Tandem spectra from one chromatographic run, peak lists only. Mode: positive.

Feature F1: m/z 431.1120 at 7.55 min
MZ & Height \\
116.9683 & 999 \\
195.0362 & 901 \\
237.0829 & 711 \\
358.3075 & 222 \\
134.9788 & 135 \\
359.3112 & 93 \\
92.0229 & 87 \\
60.0815 & 56 \\

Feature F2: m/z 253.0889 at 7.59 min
MZ & Height \\
59.0612 & 999 \\
116.9682 & 509 \\
195.0361 & 485 \\
108.9268 & 385 \\
168.9840 & 244 \\
132.9630 & 125 \\
126.9372 & 69 \\

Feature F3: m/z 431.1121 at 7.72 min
MZ & Height \\
116.9682 & 999 \\
195.0360 & 898 \\
237.0828 & 855 \\
134.9787 & 86 \\
92.0196 & 46 \\

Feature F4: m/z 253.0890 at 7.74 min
MZ & Height \\
59.0612 & 999 \\
195.0361 & 472 \\
116.9682 & 460 \\
108.9268 & 295 \\
168.9839 & 212 \\
132.9630 & 100 \\
126.9369 & 52 \\

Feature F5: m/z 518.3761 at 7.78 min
MZ & Height \\
60.0816 & 999 \\
59.0612 & 729 \\
347.1766 & 181 \\
235.0522 & 111 \\
459.3026 & 111 \\
291.1136 & 104 \\
518.3745 & 95 \\
403.2409 & 75 \\

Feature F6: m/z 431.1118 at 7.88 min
MZ & Height \\
116.9682 & 999 \\
195.0362 & 826 \\
237.0828 & 659 \\
134.9789 & 91 \\

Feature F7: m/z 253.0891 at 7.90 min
MZ & Height \\
59.0612 & 999 \\
116.9682 & 487 \\
195.0361 & 430 \\
108.9268 & 310 \\
168.9840 & 209 \\
132.9631 & 82 \\
126.9371 & 48 \\

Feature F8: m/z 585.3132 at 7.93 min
MZ & Height \\
195.0361 & 999 \\
116.9682 & 669 \\
262.0449 & 125 \\
308.0504 & 84 \\
198.0313 & 57 \\
152.0258 & 53 \\

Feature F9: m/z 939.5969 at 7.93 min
MZ & Height \\
939.5960 & 999 \\
219.1745 & 192 \\
184.0737 & 61 \\
598.4833 & 33 \\
297.7762 & 31 \\
177.0342 & 31 \\
78.9914 & 26 \\

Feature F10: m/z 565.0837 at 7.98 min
MZ & Height \\
195.0361 & 999 \\
116.9682 & 628 \\
371.0544 & 615 \\
329.0077 & 83 \\
89.0603 & 81 \\
268.9499 & 74 \\
310.9962 & 62 \\

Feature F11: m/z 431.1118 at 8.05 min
MZ & Height \\
116.9682 & 999 \\
195.0360 & 945 \\
237.0827 & 849 \\
92.0205 & 96 \\
134.9786 & 88 \\

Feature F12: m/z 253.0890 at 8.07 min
MZ & Height \\
59.0612 & 999 \\
116.9682 & 466 \\
195.0362 & 431 \\
108.9269 & 298 \\
168.9840 & 190 \\
132.9629 & 100 \\
126.9372 & 50 \\

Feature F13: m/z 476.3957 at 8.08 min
MZ & Height \\
137.0457 & 999 \\
89.0602 & 140 \\
60.0816 & 135 \\
59.0612 & 128 \\
459.2805 & 91 \\
133.0858 & 71 \\

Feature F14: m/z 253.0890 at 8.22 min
MZ & Height \\
59.0612 & 999 \\
195.0361 & 463 \\
116.9682 & 450 \\
108.9268 & 274 \\
168.9838 & 171 \\
132.9629 & 87 \\

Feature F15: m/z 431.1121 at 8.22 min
MZ & Height \\
116.9682 & 999 \\
195.0362 & 989 \\
237.0825 & 755 \\
375.2092 & 83 \\
134.9787 & 73 \\
92.0212 & 72 \\

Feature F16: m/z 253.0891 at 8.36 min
MZ & Height \\
59.0612 & 999 \\
116.9682 & 467 \\
195.0361 & 455 \\
108.9268 & 309 \\
168.9838 & 197 \\
132.9631 & 81 \\
126.9370 & 41 \\

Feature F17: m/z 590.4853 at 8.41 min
MZ & Height \\
237.0827 & 999 \\
195.0361 & 919 \\
116.9682 & 805 \\
354.4093 & 290 \\
134.9788 & 88 \\
81.0705 & 43 \\

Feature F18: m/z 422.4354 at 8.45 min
MZ & Height \\
422.4301 & 999 \\
70.0658 & 178 \\
114.0917 & 59 \\
69.0704 & 44 \\
71.0862 & 40 \\
112.0760 & 23 \\
73.0289 & 23 \\
56.0502 & 22 \\
57.0707 & 21 \\
83.0860 & 20 \\
81.0703 & 19 \\
85.1017 & 19 \\
92.0192 & 19 \\
128.1074 & 17 \\
364.3922 & 16 \\
92.0244 & 16 \\
404.4232 & 14 \\
95.0862 & 14 \\
284.3297 & 13 \\
97.1012 & 13 \\
405.3654 & 12 \\
84.0813 & 11 \\
356.1274 & 11 \\
403.3545 & 11 \\
89.0602 & 11 \\
85.0654 & 10 \\
71.0499 & 10 \\
119.8974 & 10 \\

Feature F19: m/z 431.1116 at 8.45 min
MZ & Height \\
116.9682 & 999 \\
195.0362 & 951 \\
237.0831 & 811 \\
60.0815 & 62 \\
134.9781 & 56 \\
226.9506 & 44 \\
92.0193 & 40 \\

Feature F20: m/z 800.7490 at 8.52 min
MZ & Height \\
354.4090 & 999 \\
184.0733 & 188 \\
217.0177 & 118 \\
355.4128 & 73 \\
219.1739 & 55 \\
92.0200 & 45 \\

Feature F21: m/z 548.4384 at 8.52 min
MZ & Height \\
354.4088 & 999 \\
355.4121 & 119 \\
195.0359 & 101 \\
116.9681 & 80 \\

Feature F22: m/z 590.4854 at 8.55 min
MZ & Height \\
237.0827 & 999 \\
195.0360 & 937 \\
116.9682 & 900 \\
354.4089 & 323 \\
134.9785 & 96 \\
152.9891 & 41 \\

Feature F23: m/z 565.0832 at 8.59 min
MZ & Height \\
195.0361 & 999 \\
371.0541 & 634 \\
116.9682 & 563 \\
89.0602 & 112 \\
329.0067 & 93 \\
268.9501 & 63 \\
133.0858 & 55 \\
310.9963 & 41 \\

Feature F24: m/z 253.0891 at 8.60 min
MZ & Height \\
59.0612 & 999 \\
116.9682 & 543 \\
195.0360 & 466 \\
108.9268 & 454 \\
168.9839 & 305 \\
132.9628 & 149 \\
126.9371 & 67 \\
150.9557 & 54 \\
92.0225 & 48 \\

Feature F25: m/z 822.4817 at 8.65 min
MZ & Height \\
822.4805 & 999 \\
184.0735 & 180 \\
86.0970 & 28 \\

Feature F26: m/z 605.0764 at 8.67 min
MZ & Height \\
217.0179 & 999 \\
410.4715 & 171 \\
559.4668 & 130 \\
411.0476 & 93 \\
411.4774 & 59 \\

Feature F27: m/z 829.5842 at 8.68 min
MZ & Height \\
219.1743 & 999 \\
829.5840 & 369 \\
92.0228 & 143 \\
219.1533 & 50 \\
219.1954 & 47 \\

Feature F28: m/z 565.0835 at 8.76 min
MZ & Height \\
195.0361 & 999 \\
371.0542 & 645 \\
116.9682 & 583 \\
89.0603 & 90 \\
329.0077 & 87 \\
268.9502 & 60 \\
310.9969 & 60 \\
59.0612 & 45 \\
118.9840 & 44 \\
372.0582 & 42 \\
133.0857 & 42 \\
353.0432 & 41 \\

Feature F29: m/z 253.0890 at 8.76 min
MZ & Height \\
59.0612 & 999 \\
195.0361 & 449 \\
116.9682 & 442 \\
108.9268 & 242 \\
168.9839 & 167 \\
132.9632 & 59 \\

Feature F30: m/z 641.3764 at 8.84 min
MZ & Height \\
195.0362 & 999 \\
361.2323 & 809 \\
116.9683 & 682 \\
59.0613 & 74 \\
359.2176 & 48 \\
362.2364 & 40 \\

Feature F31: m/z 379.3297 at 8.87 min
MZ & Height \\
110.0603 & 999 \\
348.3256 & 816 \\
83.0221 & 640 \\
379.3289 & 421 \\
319.2972 & 108 \\
89.0603 & 45 \\
69.0707 & 43 \\

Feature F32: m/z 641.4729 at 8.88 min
MZ & Height \\
361.2322 & 999 \\
195.0361 & 904 \\
116.9682 & 620 \\
641.4730 & 503 \\
362.2351 & 61 \\
59.0606 & 57 \\

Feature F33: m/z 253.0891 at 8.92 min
MZ & Height \\
59.0612 & 999 \\
195.0361 & 412 \\
116.9682 & 409 \\
108.9268 & 172 \\
168.9838 & 120 \\
132.9629 & 48 \\

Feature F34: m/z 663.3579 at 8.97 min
MZ & Height \\
217.0179 & 999 \\
469.3291 & 641 \\
495.2661 & 247 \\
439.2054 & 136 \\
383.1411 & 120 \\
607.3876 & 96 \\
551.3297 & 80 \\
470.3334 & 77 \\
57.0707 & 71 \\
327.0785 & 46 \\

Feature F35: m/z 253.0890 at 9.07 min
MZ & Height \\
59.0612 & 999 \\
116.9682 & 503 \\
195.0360 & 414 \\
108.9269 & 366 \\
168.9840 & 260 \\
132.9628 & 114 \\
126.9372 & 54 \\

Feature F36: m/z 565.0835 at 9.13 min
MZ & Height \\
195.0361 & 999 \\
371.0542 & 695 \\
116.9682 & 584 \\
329.0076 & 82 \\
89.0602 & 68 \\
268.9499 & 59 \\
310.9970 & 51 \\
372.0570 & 44 \\

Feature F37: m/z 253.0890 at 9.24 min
MZ & Height \\
59.0612 & 999 \\
116.9681 & 529 \\
195.0360 & 368 \\
108.9268 & 326 \\
168.9837 & 226 \\
132.9629 & 100 \\
126.9370 & 53 \\
150.9556 & 40 \\

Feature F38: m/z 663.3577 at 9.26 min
MZ & Height \\
217.0176 & 999 \\
469.3286 & 646 \\
495.2653 & 259 \\
383.1425 & 167 \\
327.0782 & 156 \\
607.3873 & 140 \\
439.2010 & 140 \\
184.0735 & 139 \\
551.3293 & 65 \\
470.3286 & 62 \\

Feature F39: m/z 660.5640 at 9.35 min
MZ & Height \\
424.4873 & 999 \\
116.9682 & 111 \\
195.0363 & 107 \\
237.0826 & 98 \\
425.4918 & 92 \\
184.0737 & 51 \\

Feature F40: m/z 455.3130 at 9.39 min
MZ & Height \\
413.2655 & 999 \\
455.3110 & 819 \\
414.2690 & 438 \\
301.1412 & 127 \\
92.0212 & 71 \\
57.0706 & 43 \\

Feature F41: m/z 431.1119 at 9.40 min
MZ & Height \\
116.9682 & 999 \\
195.0361 & 866 \\
237.0827 & 628 \\
92.0217 & 129 \\
167.0701 & 125 \\
134.9787 & 80 \\
90.9771 & 42 \\

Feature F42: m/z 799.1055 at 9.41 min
MZ & Height \\
217.0179 & 999 \\
411.0468 & 276 \\
184.0737 & 166 \\

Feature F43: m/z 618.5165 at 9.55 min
MZ & Height \\
424.4877 & 999 \\
425.4905 & 139 \\
104.1073 & 115 \\

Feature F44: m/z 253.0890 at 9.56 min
MZ & Height \\
59.0612 & 999 \\
116.9682 & 479 \\
195.0362 & 419 \\
108.9269 & 265 \\
168.9839 & 217 \\
132.9629 & 96 \\
126.9373 & 41 \\

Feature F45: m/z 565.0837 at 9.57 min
MZ & Height \\
195.0361 & 999 \\
371.0542 & 716 \\
116.9682 & 639 \\
329.0078 & 93 \\
268.9499 & 82 \\
310.9970 & 70 \\
89.0602 & 66 \\

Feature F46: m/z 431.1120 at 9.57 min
MZ & Height \\
116.9682 & 999 \\
195.0361 & 834 \\
237.0828 & 686 \\
134.9786 & 78 \\

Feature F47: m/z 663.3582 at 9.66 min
MZ & Height \\
184.0733 & 999 \\
217.0178 & 589 \\
469.3281 & 373 \\
185.0773 & 187 \\
86.0971 & 152 \\
495.2673 & 130 \\
125.0001 & 99 \\
439.2032 & 93 \\
92.0202 & 69 \\
327.0770 & 64 \\
383.1419 & 61 \\
607.3862 & 60 \\

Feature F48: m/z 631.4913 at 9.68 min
MZ & Height \\
631.4877 & 999 \\
572.4782 & 423 \\
442.0778 & 327 \\
59.0610 & 154 \\
252.0021 & 151 \\
292.2004 & 76 \\
209.1284 & 74 \\
279.0247 & 62 \\
573.4822 & 55 \\
443.0786 & 50 \\
279.9969 & 43 \\
527.8555 & 42 \\
351.2509 & 42 \\
253.0068 & 41 \\
397.8963 & 41 \\
278.0042 & 39 \\
231.1207 & 38 \\
194.2113 & 34 \\
315.3289 & 34 \\

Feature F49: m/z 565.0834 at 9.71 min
MZ & Height \\
195.0361 & 999 \\
371.0541 & 685 \\
116.9682 & 605 \\
329.0070 & 91 \\
370.4034 & 82 \\
268.9499 & 68 \\
310.9968 & 66 \\
89.0603 & 65 \\

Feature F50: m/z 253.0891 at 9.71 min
MZ & Height \\
59.0612 & 999 \\
116.9682 & 487 \\
195.0362 & 426 \\
108.9268 & 298 \\
168.9839 & 218 \\
132.9632 & 94 \\
126.9372 & 43 \\

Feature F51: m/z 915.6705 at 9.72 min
MZ & Height \\
469.3290 & 999 \\
184.0734 & 424 \\
470.3326 & 117 \\
92.0222 & 91 \\

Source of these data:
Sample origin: Homo sapiens
Instrument: Q-Exactive MS
Study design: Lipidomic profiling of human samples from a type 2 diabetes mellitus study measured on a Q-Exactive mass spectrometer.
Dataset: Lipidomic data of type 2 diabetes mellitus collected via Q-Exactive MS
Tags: metabolomics
